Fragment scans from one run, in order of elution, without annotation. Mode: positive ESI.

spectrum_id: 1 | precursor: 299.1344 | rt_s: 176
(91.053,58) / (105.031,75) / (105.068,152) / (107.084,342) / (111.043,137) / (113.049,31)
(117.055,39) / (129.052,432) / (135.079,1000) / (136.082,116) / (143.086,36) / (147.063,287)
(165.073,190) / (166.076,35) / (177.092,50) / (183.101,35) / (213.071,34) / (257.243,65)
//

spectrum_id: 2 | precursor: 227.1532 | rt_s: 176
(99.044,165) / (109.099,398) / (123.078,185) / (125.094,385) / (127.109,325) / (133.100,177)
(134.101,241) / (149.094,161) / (149.132,229) / (151.110,683) / (153.087,217) / (169.124,297)
(173.130,390) / (189.109,253) / (191.141,394) / (208.135,161) / (209.150,1000) / (210.155,281)
//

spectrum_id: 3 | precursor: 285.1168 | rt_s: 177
(91.053,643) / (107.084,548) / (109.067,571) / (155.107,595) / (159.077,595) / (182.126,595)
(183.098,595) / (206.114,595) / (207.103,571) / (208.065,762) / (211.088,595) / (217.089,667)
(243.229,929) / (249.178,738) / (251.033,643) / (251.121,952) / (261.100,667) / (283.147,1000)
//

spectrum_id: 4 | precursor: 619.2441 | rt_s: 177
(147.027,51) / (180.990,49) / (206.066,51) / (214.999,51) / (227.139,53) / (235.094,51)
(251.096,58) / (260.145,51) / (262.156,49) / (318.122,96) / (319.096,62) / (321.129,1000)
(322.135,180) / (323.129,62) / (337.102,102) / (365.133,66) / (372.944,53) / (617.213,58)
//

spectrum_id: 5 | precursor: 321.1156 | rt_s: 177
(123.043,350) / (124.048,195) / (148.049,203) / (163.079,187) / (165.018,285) / (165.058,325)
(167.030,1000) / (169.030,228) / (183.074,228) / (184.045,195) / (185.106,195) / (195.099,211)
(209.060,228) / (215.084,203) / (224.117,228) / (291.127,211) / (303.087,203) / (319.080,342)
//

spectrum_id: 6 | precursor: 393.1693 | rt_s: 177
(91.049,305) / (167.040,293) / (180.074,280) / (195.124,573) / (219.135,280) / (231.093,280)
(251.042,1000) / (252.053,451) / (264.127,280) / (279.160,280) / (286.135,305) / (295.021,280)
(306.019,280) / (309.150,305) / (347.178,280) / (359.152,305) / (391.196,451) / (391.224,293)
//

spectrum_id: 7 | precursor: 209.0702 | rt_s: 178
(103.048,105) / (105.032,151) / (117.031,187) / (119.045,172) / (121.063,177) / (145.027,336)
(147.041,79) / (149.056,438) / (150.102,93) / (154.059,72) / (163.077,100) / (177.052,1000)
(178.055,138) / (181.048,89) / (181.080,138) / (182.107,100) / (191.067,543) / (191.136,72)
//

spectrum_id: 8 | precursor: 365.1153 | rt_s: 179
(103.052,140) / (106.038,140) / (114.964,146) / (122.038,152) / (136.049,201) / (137.076,152)
(141.114,171) / (148.049,585) / (149.058,213) / (163.074,152) / (185.119,238) / (192.059,171)
(218.127,707) / (236.137,1000) / (319.161,165) / (341.122,146) / (363.172,317) / (363.214,158)
//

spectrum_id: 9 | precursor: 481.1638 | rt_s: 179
(137.058,1000) / (138.059,166) / (194.066,178) / (211.080,160) / (221.059,114) / (222.063,163)
(225.087,132) / (234.058,105) / (239.065,111) / (253.081,105) / (265.084,145) / (285.110,511)
(297.110,369) / (303.087,108) / (421.159,584) / (422.161,188) / (433.162,369) / (451.169,114)
//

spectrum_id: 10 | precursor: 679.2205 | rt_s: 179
(134.033,32) / (142.079,36) / (222.115,34) / (255.097,32) / (277.041,30) / (287.061,30)
(337.100,617) / (338.103,219) / (339.129,32) / (349.095,61) / (351.125,38) / (353.190,38)
(365.133,1000) / (365.214,34) / (366.137,245) / (367.211,33) / (368.143,30) / (486.661,32)
//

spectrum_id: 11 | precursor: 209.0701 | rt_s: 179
(103.051,92) / (105.032,91) / (121.062,235) / (123.041,100) / (131.048,83) / (133.027,85)
(145.026,286) / (146.033,70) / (147.045,144) / (149.057,378) / (153.053,109) / (163.071,68)
(177.052,1000) / (178.057,168) / (181.084,180) / (191.068,665) / (192.071,102) / (194.054,90)
//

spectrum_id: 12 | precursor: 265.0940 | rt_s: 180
(102.045,73) / (115.053,372) / (117.067,121) / (128.059,128) / (130.041,92) / (145.063,108)
(147.041,127) / (156.056,83) / (173.057,645) / (174.062,118) / (190.060,304) / (203.068,132)
(205.083,1000) / (206.088,79) / (209.113,81) / (217.084,334) / (218.087,84) / (235.094,85)
//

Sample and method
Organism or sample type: Homo sapiens
Instrument: maXis
Material: skin swab
Study: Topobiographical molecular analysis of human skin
